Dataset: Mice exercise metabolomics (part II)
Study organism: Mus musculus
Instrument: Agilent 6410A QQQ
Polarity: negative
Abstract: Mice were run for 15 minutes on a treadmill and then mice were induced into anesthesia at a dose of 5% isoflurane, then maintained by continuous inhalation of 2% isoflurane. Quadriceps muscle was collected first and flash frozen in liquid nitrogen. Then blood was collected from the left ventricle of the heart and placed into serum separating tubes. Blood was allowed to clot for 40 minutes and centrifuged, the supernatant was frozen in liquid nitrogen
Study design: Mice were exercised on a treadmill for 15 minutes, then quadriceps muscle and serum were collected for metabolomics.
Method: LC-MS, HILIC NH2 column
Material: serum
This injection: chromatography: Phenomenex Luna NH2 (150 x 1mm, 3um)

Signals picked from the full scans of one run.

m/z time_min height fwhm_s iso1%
330.976 1.41 9.9e2 32 -
336.900 1.41 9.8e2 54 -
487.303 1.43 7.3e2 9 -
594.963 1.45 7.3e2 44 -
329.099 1.46 1.0e3 13 -
211.067 1.46 9.7e2 20 -
235.184 1.46 8.7e2 54 -
250.039 1.46 7.2e2 16 -
256.239 1.50 1.7e3 45 -
286.102 1.50 9.3e2 8 -
285.049 1.53 8.3e2 9 -
275.109 1.55 8.7e2 11 -
230.988 1.56 1.3e3 35 -
314.906 1.56 7.4e2 17 -
227.202 1.58 1.4e3 15 -
727.995 1.58 1.1e3 47 -
239.062 1.58 1.1e3 13 -
998.018 1.58 7.6e2 70 -
223.028 1.58 7.5e2 6 -
313.082 1.58 7.2e2 11 -
326.034 1.60 1.0e3 31 -
211.064 1.60 9.3e2 11 -
280.986 1.60 8.7e2 12 -
621.320 1.61 1.4e3 9 49
585.342 1.61 1.2e3 13 -
627.561 1.61 1.0e3 9 45
623.573 1.61 8.7e2 10 54
372.303 1.63 1.4e3 7 -
627.554 1.63 8.5e2 10 55
366.337 1.65 1.2e3 5 -
418.081 1.65 9.9e2 12 -
293.179 1.65 7.4e2 52 -
281.250 1.65 7.3e2 42 -
225.081 1.66 1.0e3 17 -
284.269 1.68 1.2e3 30 -
649.076 1.68 8.8e2 41 -
223.031 1.68 8.1e2 12 -
174.059 1.70 7.3e2 4 -
543.281 1.73 1.2e3 7 -
500.254 1.73 7.4e2 10 -
663.355 1.75 1.4e3 14 -
661.373 1.75 1.4e3 11 -
233.047 1.75 1.3e3 11 -
529.289 1.75 1.2e3 23 -
545.279 1.75 1.1e3 6 -
261.130 1.75 9.3e2 17 -
94.930 1.75 9.2e2 8 -
691.354 1.75 7.8e2 9 -
518.262 1.75 7.4e2 8 -
809.446 1.75 7.3e2 10 -
544.286 1.75 7.0e2 10 -
502.253 1.76 1.3e3 7 -
607.383 1.76 1.1e3 7 -
211.069 1.76 1.1e3 13 -
432.265 1.76 9.5e2 13 -
651.348 1.76 9.5e2 7 -
527.282 1.76 9.2e2 15 -
265.035 1.76 8.8e2 7 -
471.250 1.76 7.8e2 6 -
592.321 1.76 7.7e2 10 -
499.272 1.76 7.5e2 8 -
541.270 1.76 7.5e2 10 -
155.948 1.76 7.2e2 7 -
506.249 1.76 7.0e2 5 -
317.097 1.78 1.8e3 11 -
275.107 1.78 1.3e3 14 -
275.059 1.78 1.0e3 6 -
417.184 1.78 9.5e2 7 -
420.152 1.78 8.7e2 7 -
689.359 1.78 8.5e2 10 -
330.980 1.78 7.7e2 19 -
373.132 1.78 7.3e2 9 -
391.123 1.78 7.1e2 14 -
389.127 1.80 1.7e3 15 -
177.044 1.80 1.7e3 62 -
486.255 1.80 1.6e3 9 -
250.043 1.80 1.5e3 12 -
488.283 1.80 1.4e3 18 -
517.275 1.80 1.3e3 15 -
415.183 1.80 1.0e3 18 -
374.154 1.80 9.5e2 10 -
446.241 1.80 8.6e2 19 -
180.997 1.80 8.0e2 12 -
316.066 1.81 1.8e3 12 -
489.283 1.81 1.7e3 11 40
333.111 1.81 1.3e3 11 -
635.358 1.81 1.3e3 19 -
334.149 1.81 1.3e3 14 -
423.102 1.81 1.2e3 8 -
422.118 1.81 1.2e3 9 -
277.057 1.81 1.1e3 13 -
173.962 1.81 1.1e3 8 -
234.928 1.81 9.9e2 10 -
304.070 1.81 9.6e2 10 -
367.070 1.81 8.8e2 10 -
129.096 1.81 7.6e2 8 -
169.838 1.81 7.5e2 11 -
259.822 1.81 7.0e2 4 -
329.095 1.83 1.9e3 13 -
515.282 1.83 1.5e3 13 -
